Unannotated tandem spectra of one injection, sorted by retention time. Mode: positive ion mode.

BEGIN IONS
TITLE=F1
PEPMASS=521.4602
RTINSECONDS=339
358.101 117
359.112 25
360.095 11
376.111 22
443.179 26
461.106 13
475.181 32
502.586 16
503.113 999
503.763 27
504.111 201
END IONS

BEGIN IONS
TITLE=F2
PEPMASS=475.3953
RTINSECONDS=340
195.106 602
196.134 107
223.087 999
224.072 92
251.105 554
252.040 81
371.079 38
407.397 35
415.189 34
419.242 34
439.151 427
440.116 94
441.142 34
456.171 78
457.152 948
458.062 181
459.069 66
459.285 63
END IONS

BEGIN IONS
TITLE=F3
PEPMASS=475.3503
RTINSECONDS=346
195.141 424
196.198 97
223.092 590
251.001 347
275.014 129
351.272 101
356.039 90
415.036 194
416.030 99
438.906 168
439.135 420
440.198 120
441.050 90
456.163 344
457.085 999
457.215 132
458.138 405
459.176 287
END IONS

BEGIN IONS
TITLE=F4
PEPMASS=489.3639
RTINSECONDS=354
181.193 73
209.122 365
210.124 66
237.104 999
238.130 182
265.060 210
430.092 48
431.098 56
443.982 47
452.110 49
452.997 220
453.241 100
453.799 44
454.225 86
470.171 113
471.161 523
472.137 180
473.161 61
END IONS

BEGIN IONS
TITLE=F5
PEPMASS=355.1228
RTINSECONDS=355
158.976 24
292.014 18
301.056 33
303.113 22
307.074 31
309.120 21
317.042 15
318.200 26
319.051 453
320.001 51
320.266 23
323.025 17
334.680 15
335.066 93
335.962 23
336.133 25
337.054 999
338.034 184
END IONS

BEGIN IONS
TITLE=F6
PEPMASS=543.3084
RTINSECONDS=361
168.050 24
193.114 11
253.028 110
254.043 12
338.114 56
339.044 15
398.080 999
399.057 141
400.058 19
483.157 23
END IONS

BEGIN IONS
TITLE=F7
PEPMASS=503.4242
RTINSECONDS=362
153.014 52
209.108 54
231.057 71
249.042 71
316.057 44
317.996 52
358.065 999
359.110 174
376.046 83
377.987 107
443.134 559
444.150 130
461.119 167
462.134 63
475.185 429
476.147 136
485.215 70
486.125 54
END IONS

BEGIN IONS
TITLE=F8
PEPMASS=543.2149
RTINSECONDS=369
252.992 80
338.041 131
340.124 25
370.103 82
384.146 29
398.094 999
399.102 217
479.028 25
482.107 27
483.178 77
497.167 160
498.220 62
512.085 67
523.196 155
524.192 117
525.114 31
526.150 56
535.928 24
END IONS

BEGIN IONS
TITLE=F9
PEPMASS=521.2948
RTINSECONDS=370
355.084 40
358.077 121
359.070 32
376.107 24
391.116 59
427.910 24
443.052 46
443.227 29
475.157 34
476.197 30
489.072 23
490.177 19
492.194 24
502.171 70
503.127 999
503.796 20
504.136 203
505.095 25
END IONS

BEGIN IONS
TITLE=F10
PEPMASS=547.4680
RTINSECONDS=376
232.929 64
234.912 33
292.926 79
294.934 16
299.959 37
332.928 21
360.010 220
361.036 38
361.982 109
420.015 999
421.006 154
422.022 376
460.025 104
462.068 50
528.159 24
529.096 23
530.104 18
531.107 18
END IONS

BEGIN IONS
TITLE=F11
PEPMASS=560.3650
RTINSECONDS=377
195.120 265
223.100 739
251.100 234
398.308 94
499.099 124
501.068 158
514.138 143
515.107 209
523.228 111
524.129 317
525.153 216
526.094 95
533.209 171
540.716 93
541.143 697
542.177 999
543.172 829
544.072 189
END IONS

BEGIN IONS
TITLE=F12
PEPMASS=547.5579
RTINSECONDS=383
207.995 27
232.958 84
234.940 45
292.964 78
294.900 45
299.958 37
332.989 30
359.995 204
361.015 75
362.036 130
394.975 13
420.034 999
421.018 150
421.995 476
444.114 15
460.022 88
460.976 19
462.026 28
END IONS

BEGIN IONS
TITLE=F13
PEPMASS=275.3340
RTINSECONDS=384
227.144 11
241.999 14
243.007 999
244.025 143
255.106 14
256.985 154
258.083 44
END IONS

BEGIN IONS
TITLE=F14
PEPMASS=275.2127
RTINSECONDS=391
111.022 17
127.053 17
190.897 17
199.098 28
201.082 27
214.963 19
217.141 21
227.026 17
228.260 17
229.871 18
241.964 27
243.007 999
244.028 109
245.143 41
255.194 44
256.013 42
257.071 198
258.144 44
END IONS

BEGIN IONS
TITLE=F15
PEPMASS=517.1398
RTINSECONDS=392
195.124 466
196.113 89
223.091 999
224.099 106
231.046 46
251.039 326
252.041 83
453.128 68
470.095 50
472.127 46
479.033 70
480.225 47
481.056 136
482.148 60
497.221 166
498.202 68
499.136 471
500.165 129
END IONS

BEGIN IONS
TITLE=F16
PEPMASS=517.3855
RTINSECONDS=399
195.125 670
196.164 85
223.096 999
224.058 158
230.949 109
245.068 104
251.077 333
354.077 66
456.956 87
480.099 117
481.076 166
483.183 94
487.111 101
498.227 170
499.124 525
499.258 65
500.140 193
501.243 135
END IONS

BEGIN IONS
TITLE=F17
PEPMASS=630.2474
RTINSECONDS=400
255.119 174
323.028 312
354.200 655
355.236 151
374.109 229
400.202 999
401.175 246
501.163 616
502.221 229
570.232 230
584.269 269
588.312 124
602.257 568
603.246 192
610.197 128
611.195 276
612.188 297
613.170 149
END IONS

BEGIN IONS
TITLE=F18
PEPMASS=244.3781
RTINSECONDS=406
111.085 145
120.099 230
125.103 236
141.084 130
144.019 126
144.990 216
158.116 226
170.022 160
172.053 100
173.073 442
174.897 280
186.053 201
197.116 201
218.897 211
224.112 107
224.972 375
226.109 999
227.145 251
END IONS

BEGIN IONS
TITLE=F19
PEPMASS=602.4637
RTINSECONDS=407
195.120 254
223.098 395
224.141 85
251.068 170
385.181 64
428.110 162
538.220 87
558.171 92
565.099 70
566.139 204
567.230 109
568.300 60
571.204 67
574.223 190
583.175 208
584.180 999
585.177 220
586.245 71
END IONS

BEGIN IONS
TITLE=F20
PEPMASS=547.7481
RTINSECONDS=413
207.977 35
232.936 83
234.982 46
292.961 85
293.899 24
294.927 38
299.948 37
360.022 273
360.983 44
361.971 129
420.008 999
421.011 181
422.007 495
423.043 20
460.042 115
460.968 35
461.997 40
529.057 30
END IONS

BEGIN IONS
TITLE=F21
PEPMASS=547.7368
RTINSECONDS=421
232.959 63
234.902 41
292.954 55
294.954 59
300.012 23
332.991 25
335.009 13
359.994 219
361.023 27
361.975 65
420.019 999
421.016 142
422.013 388
422.993 20
460.052 80
461.008 30
461.999 29
530.120 14
END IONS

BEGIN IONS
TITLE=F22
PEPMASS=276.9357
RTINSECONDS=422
121.009 77
159.072 83
163.201 64
171.066 95
185.093 68
215.058 87
226.994 185
229.108 103
238.992 131
239.198 71
243.048 768
244.081 70
244.990 593
249.110 98
257.104 480
257.993 81
259.060 999
275.246 68
END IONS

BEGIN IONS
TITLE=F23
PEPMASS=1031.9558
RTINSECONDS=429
333.022 11
359.983 36
420.021 169
421.075 23
460.038 15
547.050 999
548.029 192
549.061 44
END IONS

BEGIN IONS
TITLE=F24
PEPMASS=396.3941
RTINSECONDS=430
173.110 381
180.998 336
237.105 611
281.075 397
317.803 377
335.167 519
350.219 395
359.172 374
360.070 493
361.190 344
367.116 427
371.759 349
376.934 765
377.157 999
378.197 877
378.936 653
379.199 843
394.335 335
END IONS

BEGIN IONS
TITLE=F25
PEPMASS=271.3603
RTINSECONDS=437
119.147 155
120.959 161
145.077 208
185.022 183
195.239 171
197.095 293
200.053 184
210.870 135
211.056 380
215.105 134
235.109 171
242.211 152
246.858 144
251.162 999
252.051 332
253.115 661
254.050 398
267.866 318
END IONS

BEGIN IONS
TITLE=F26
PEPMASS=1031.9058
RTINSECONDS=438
360.032 30
420.018 153
421.105 15
460.027 19
547.062 999
548.049 172
549.038 32
END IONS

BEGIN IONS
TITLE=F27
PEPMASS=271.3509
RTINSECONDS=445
105.022 158
129.081 163
158.034 184
171.105 125
199.049 157
206.090 181
211.098 150
217.204 253
225.116 175
226.740 126
229.067 208
235.134 656
251.133 999
252.134 503
253.081 642
254.009 411
254.959 127
256.988 152
END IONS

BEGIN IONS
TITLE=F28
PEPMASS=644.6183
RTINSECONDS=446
195.165 246
223.071 414
224.098 91
251.035 162
483.314 64
501.233 466
519.226 576
529.257 232
584.092 88
600.226 790
607.099 86
610.266 68
618.297 700
625.202 71
626.177 999
627.159 345
627.415 84
628.233 747
END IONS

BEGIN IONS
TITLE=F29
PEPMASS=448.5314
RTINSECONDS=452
328.258 13
332.238 21
352.244 29
370.261 27
376.277 51
394.276 382
395.260 132
396.373 20
412.287 999
412.803 22
413.267 289
413.872 14
414.210 27
429.214 34
430.284 225
430.664 23
431.297 40
431.970 14
END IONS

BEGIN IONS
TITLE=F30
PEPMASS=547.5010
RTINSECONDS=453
300.010 37
341.994 22
349.243 32
360.000 155
361.051 29
361.986 100
367.220 123
368.204 52
385.215 999
386.194 213
393.027 20
420.011 481
420.964 81
421.998 203
489.011 26
519.079 20
529.207 25
530.204 35
END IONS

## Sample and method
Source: Fungi
MS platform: amaZon X
Preparation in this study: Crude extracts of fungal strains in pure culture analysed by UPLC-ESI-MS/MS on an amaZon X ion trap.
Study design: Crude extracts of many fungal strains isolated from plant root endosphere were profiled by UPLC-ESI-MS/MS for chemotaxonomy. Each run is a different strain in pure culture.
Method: UPLC-ESI-MS/MS, amaZon X
Material: crude extract of pure fungal culture
Setting: root endosphere isolate
Data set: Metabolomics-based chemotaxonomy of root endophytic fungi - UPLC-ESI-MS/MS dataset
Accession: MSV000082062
